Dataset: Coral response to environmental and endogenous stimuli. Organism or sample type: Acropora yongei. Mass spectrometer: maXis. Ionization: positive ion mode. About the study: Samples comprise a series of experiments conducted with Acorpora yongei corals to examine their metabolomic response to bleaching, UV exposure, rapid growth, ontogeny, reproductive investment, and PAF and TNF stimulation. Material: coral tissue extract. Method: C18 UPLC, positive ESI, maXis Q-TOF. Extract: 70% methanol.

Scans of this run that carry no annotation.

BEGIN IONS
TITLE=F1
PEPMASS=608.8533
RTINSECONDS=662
129.9846 11
158.9671 13
197.9693 20
200.9502 100
202.1296 15
202.9624 12
207.1373 13
226.9519 14
228.9475 12
265.9626 14
270.9772 12
275.1982 12
294.9329 13
319.2646 13
336.9272 27
362.3049 11
377.3027 12
490.3979 12
541.4450 15
605.5120 12
606.4794 24
606.5223 20
END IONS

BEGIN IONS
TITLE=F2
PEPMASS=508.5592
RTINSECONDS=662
113.1303 43
133.1027 49
147.0833 53
155.1065 51
159.1201 41
167.1083 55
175.9487 48
226.9468 53
237.9639 43
242.2814 38
242.9385 61
247.1317 40
252.8713 44
256.2944 42
263.1224 40
270.3085 100
271.3107 55
323.1893 44
371.1864 90
375.1732 43
423.1394 43
504.7517 40
END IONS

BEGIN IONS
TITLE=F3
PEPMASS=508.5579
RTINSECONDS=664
139.1107 54
153.8420 39
168.0945 59
170.9604 67
174.1287 38
175.1465 54
226.9374 64
231.9324 43
235.0555 63
251.1959 70
256.2999 66
265.9571 50
270.3102 100
271.3262 55
371.1597 70
371.2427 77
373.2663 45
475.2764 58
485.9964 54
502.9631 47
505.4254 62
506.4416 40
END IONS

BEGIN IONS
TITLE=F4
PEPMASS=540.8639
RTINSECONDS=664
123.0435 14
129.9876 17
132.0871 16
132.9875 14
149.1002 16
158.9619 14
175.1465 16
200.9520 100
201.9515 13
221.9731 20
226.9562 15
227.1443 13
265.9604 13
266.9824 13
267.1821 15
278.2150 14
295.2206 34
296.2332 14
298.2335 15
330.8467 13
407.2665 15
523.5490 15
END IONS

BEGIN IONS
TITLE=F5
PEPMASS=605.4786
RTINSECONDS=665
123.1143 20
129.9864 19
189.1241 20
197.9715 32
200.9518 78
226.9506 67
249.1595 18
263.2090 19
265.9628 29
306.2572 21
332.1877 19
336.9165 52
339.3426 21
417.2923 20
417.3411 24
459.3743 26
474.3792 20
489.3841 23
534.4507 26
536.4836 22
602.4777 23
603.4869 100
END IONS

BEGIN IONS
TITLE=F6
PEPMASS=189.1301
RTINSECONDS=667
106.9018 8
128.9655 12
134.0956 100
135.0971 7
135.9554 9
146.0950 11
148.1178 15
149.1171 56
150.1179 15
157.0853 12
158.0972 12
159.0904 28
160.1180 14
174.1118 17
175.1283 12
187.1205 13
END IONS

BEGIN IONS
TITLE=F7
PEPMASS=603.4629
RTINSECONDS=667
129.9868 17
158.9626 34
205.1158 20
226.9510 100
261.1884 16
263.1928 14
265.9598 22
333.2751 12
361.2644 12
391.3049 13
430.9085 13
459.3719 14
459.4317 14
494.3199 13
513.3948 20
528.4074 13
533.4492 22
534.4595 40
535.4616 65
536.4780 15
600.4680 18
601.4706 36
END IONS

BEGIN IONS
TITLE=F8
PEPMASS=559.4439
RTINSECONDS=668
125.0561 9
149.0565 9
158.9634 18
159.9693 9
189.0527 9
200.9469 11
217.0930 11
218.9259 9
226.8025 9
226.9508 32
260.2049 10
261.2203 8
298.9235 12
318.2201 9
362.3071 11
406.3352 11
449.3510 9
490.4322 9
501.2952 13
528.3184 9
556.4734 10
557.4534 100
END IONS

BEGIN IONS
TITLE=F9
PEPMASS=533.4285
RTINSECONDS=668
97.0981 24
158.9636 100
159.9668 19
174.9412 24
200.9543 20
226.9488 69
256.2999 22
275.2034 22
276.2128 26
277.2047 22
293.1652 17
300.9203 27
301.2207 25
329.9821 21
376.2289 23
377.3144 18
423.1871 21
463.2570 22
465.2123 18
483.3544 18
520.2845 28
531.4382 30
END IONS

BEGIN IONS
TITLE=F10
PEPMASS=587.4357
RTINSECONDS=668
107.9702 34
130.0025 31
158.9615 47
190.9236 33
200.9541 67
215.0306 37
226.9510 32
244.9239 33
245.2355 31
249.1498 39
336.9159 33
352.9003 38
363.2148 31
419.3434 39
426.1194 38
447.3688 37
463.3941 30
519.4372 40
529.5634 33
546.1650 30
554.3815 33
585.4828 100
END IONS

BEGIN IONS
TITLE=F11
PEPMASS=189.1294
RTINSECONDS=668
106.9017 10
108.9070 12
119.0737 14
122.0895 16
128.0584 11
132.0756 10
134.0968 100
135.0977 15
149.1187 49
150.1299 13
150.1787 5
173.1087 10
174.1235 10
END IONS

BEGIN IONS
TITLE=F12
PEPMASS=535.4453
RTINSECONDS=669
111.0775 27
127.1096 23
129.9846 62
149.0952 19
153.0899 19
161.0154 19
180.1480 21
197.9758 34
201.8466 17
226.9471 40
249.1873 20
259.2008 18
260.9918 20
264.2673 18
265.9601 58
275.1947 18
277.2113 22
295.2290 35
296.2285 20
401.0128 18
516.5275 18
533.4505 100
END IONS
